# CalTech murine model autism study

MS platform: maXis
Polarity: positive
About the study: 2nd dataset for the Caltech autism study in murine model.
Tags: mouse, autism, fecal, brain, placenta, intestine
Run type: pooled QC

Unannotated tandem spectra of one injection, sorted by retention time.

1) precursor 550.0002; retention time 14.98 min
    (115.9586,16)
    (133.9701,20)
    (526.0008,9)
    (526.9921,100)
    (527.4904,29)
    (528.0009,8)
    (537.5047,7)
    (538.5016,92)
    (538.9995,21)
    (540.5053,6)

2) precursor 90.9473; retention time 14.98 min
    (77.9984,7)
    (87.0039,100)
    (90.9469,17)

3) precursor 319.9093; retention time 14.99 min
    (226.8945,16)
    (249.8834,18)
    (267.8951,100)
    (268.8981,17)
    (272.8573,53)
    (278.8911,37)
    (294.9064,14)
    (295.8896,38)
    (296.8961,48)
    (297.8669,14)

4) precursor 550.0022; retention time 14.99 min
    (115.9587,21)
    (133.9691,18)
    (525.9966,10)
    (526.9922,89)
    (527.4924,26)
    (537.5033,8)
    (538.5000,100)
    (539.0002,16)
    (539.4981,8)
    (540.4964,6)

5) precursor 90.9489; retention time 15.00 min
    (77.9986,9)
    (87.0040,100)
    (90.9470,14)

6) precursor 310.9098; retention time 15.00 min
    (133.9636,15)
    (174.8944,21)
    (204.8870,17)
    (211.8012,15)
    (215.8905,16)
    (248.9028,45)
    (251.8650,16)
    (266.9091,100)
    (276.9114,23)
    (290.8887,19)

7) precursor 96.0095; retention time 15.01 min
    (76.9999,3)
    (77.9992,11)
    (86.0063,24)
    (87.0035,100)
    (87.0713,2)
    (88.9511,2)
    (90.9462,20)
    (92.0433,3)
    (93.9385,2)
    (96.0090,51)

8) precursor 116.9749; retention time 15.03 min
    (74.9381,100)
    (90.9486,69)
    (92.9509,36)
    (94.9480,18)
    (96.0115,18)
    (101.9444,26)
    (102.9466,18)
    (113.9633,32)
    (114.9661,52)
    (116.9734,75)
